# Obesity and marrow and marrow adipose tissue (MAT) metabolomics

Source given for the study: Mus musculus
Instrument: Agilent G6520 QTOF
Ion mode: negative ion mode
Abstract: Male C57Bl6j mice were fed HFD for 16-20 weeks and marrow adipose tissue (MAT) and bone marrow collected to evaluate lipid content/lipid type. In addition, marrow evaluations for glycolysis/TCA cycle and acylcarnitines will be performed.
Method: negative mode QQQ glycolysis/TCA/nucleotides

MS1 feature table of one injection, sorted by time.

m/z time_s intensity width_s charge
276.936 1982 9.0e2 7 -
257.821 1983 1.2e3 78 -
134.895 1984 1.1e3 8 -
263.058 1984 1.0e3 35 -
472.248 1984 9.9e2 87 -
402.994 1984 9.6e2 9 -
275.108 1985 1.2e3 79 -
331.925 1985 9.2e2 18 -
194.909 1986 9.3e2 59 -
111.004 1986 7.6e2 52 -
276.054 1988 1.3e3 34 -
329.926 1988 7.6e2 45 -
134.892 1989 1.2e3 22 -
421.227 1989 1.2e3 33 -
338.899 1989 1.1e3 86 -
241.222 1989 1.0e3 12 -
269.250 1989 8.2e2 42 -
263.061 1990 1.0e3 14 -
389.122 1991 9.3e2 31 -
624.324 1991 7.5e2 33 -
332.919 1992 1.3e3 37 -
212.931 1993 1.2e3 58 -
394.976 1995 7.9e2 11 -
291.100 1995 7.7e2 14 -
194.913 1997 1.1e3 30 -
529.296 1997 1.1e3 8 -
461.273 1998 1.5e3 51 -
489.284 2000 1.5e3 6 -
250.045 2000 1.0e3 20 -
241.221 2000 9.6e2 9 -
250.981 2001 1.2e3 15 -
288.071 2001 1.2e3 36 -
313.910 2001 1.1e3 6 -
472.253 2001 7.7e2 9 -
155.948 2001 7.6e2 9 -
171.140 2002 9.1e2 72 -
501.264 2003 1.3e3 13 -
276.935 2003 1.1e3 85 -
119.020 2004 1.6e3 31 -
388.132 2004 9.3e2 12 -
433.297 2005 7.7e2 24 -
297.031 2006 1.1e3 45 -
230.989 2006 9.0e2 28 -
241.218 2008 9.3e2 22 -
299.203 2008 8.3e2 7 -
253.019 2009 1.3e3 127 -
263.057 2009 1.1e3 18 -
195.039 2009 1.0e3 23 -
325.186 2010 8.5e2 22 -
389.127 2011 8.9e2 8 -
402.998 2011 7.9e2 46 -
624.317 2012 9.0e2 12 -
335.902 2013 7.7e2 5 -
281.251 2014 1.2e3 49 -
331.921 2014 9.5e2 33 -
488.279 2015 1.0e3 18 -
444.977 2015 8.0e2 67 -
529.289 2016 9.7e2 26 -
194.908 2017 1.0e3 4 -
505.274 2017 7.7e2 37 -
193.056 2018 1.1e3 52 -
253.219 2018 8.1e2 31 -
199.804 2018 7.7e2 15 -
502.254 2019 7.6e2 7 -
515.284 2020 1.2e3 23 -
259.925 2020 1.1e3 22 -
430.976 2020 9.2e2 70 -
313.909 2021 1.2e3 24 -
329.925 2021 8.2e2 26 -
513.295 2022 8.7e2 36 -
331.103 2023 9.2e2 16 -
195.036 2023 8.3e2 53 -
268.903 2024 1.3e3 81 -
230.987 2024 7.7e2 17 -
445.230 2024 7.7e2 10 -
311.913 2025 1.4e3 30 -
338.898 2027 9.3e2 18 -
489.280 2028 1.5e3 69 -
265.149 2028 9.9e2 56 -
290.910 2030 1.2e3 57 -
255.825 2030 9.5e2 50 -
326.024 2031 1.2e3 62 -
250.046 2031 1.0e3 11 -
193.058 2031 9.4e2 12 -
297.031 2032 1.0e3 36 -
291.104 2032 7.6e2 21 -
194.907 2033 8.6e2 9 -
502.263 2033 7.7e2 9 -
198.956 2035 1.1e3 84 -
488.272 2035 1.0e3 14 -
156.947 2035 7.8e2 33 -
335.905 2036 1.1e3 58 -
257.821 2036 9.3e2 18 -
230.988 2037 1.1e3 31 -
444.244 2037 8.3e2 16 -
513.297 2038 9.5e2 15 -
388.134 2038 8.8e2 33 -
403.000 2038 8.3e2 63 -
486.254 2040 9.8e2 43 -
299.204 2041 9.9e2 40 -
241.220 2042 9.3e2 35 -
257.823 2042 8.3e2 18 -
259.924 2043 1.1e3 48 -
111.003 2043 8.7e2 15 -
136.937 2044 1.0e3 18 -
134.891 2045 9.6e2 13 -
253.221 2046 8.2e2 13 -
330.977 2047 1.6e3 53 -
331.924 2047 8.3e2 29 -
265.152 2047 7.9e2 12 -
270.900 2047 7.8e2 31 -
285.102 2048 1.4e3 159 -
388.139 2048 8.7e2 9 -
280.985 2048 7.9e2 13 -
515.284 2049 1.2e3 40 -
209.066 2050 1.3e3 59 -
347.094 2050 1.2e3 13 -
461.276 2050 1.1e3 13 -
488.276 2055 9.6e2 17 -
325.186 2056 1.1e3 50 -
257.821 2056 9.6e2 12 -
255.827 2057 8.7e2 8 -
318.065 2058 8.6e2 26 -
461.271 2059 1.2e3 36 -
472.248 2060 9.3e2 20 -
304.068 2060 8.5e2 19 -
531.292 2060 8.1e2 10 -
458.223 2060 7.8e2 15 -
330.980 2061 1.3e3 11 -
486.254 2061 1.0e3 57 -
421.229 2062 1.2e3 72 -
276.056 2062 1.0e3 14 -
488.281 2063 8.1e2 8 -
280.985 2064 1.0e3 24 -
194.912 2064 7.5e2 8 -
250.047 2065 1.1e3 31 -
198.955 2065 8.9e2 21 -
513.294 2065 7.8e2 31 -
209.067 2066 1.1e3 14 -
331.921 2066 7.9e2 9 -
444.247 2066 7.8e2 7 -
290.907 2068 1.1e3 15 -
635.365 2068 8.8e2 6 -
250.983 2069 1.4e3 80 -
488.279 2069 8.4e2 10 -
415.182 2070 8.1e2 18 -
330.978 2073 1.5e3 30 -
134.895 2073 1.4e3 52 -
515.282 2073 1.0e3 44 -
209.069 2076 1.4e3 21 -
230.988 2080 1.1e3 15 -
291.099 2080 7.8e2 27 -
389.125 2081 8.7e2 25 -
268.906 2082 1.2e3 25 -
263.055 2085 9.6e2 9 -
488.278 2086 9.7e2 7 -
250.043 2087 1.1e3 9 -
289.915 2096 1.2e3 8 -
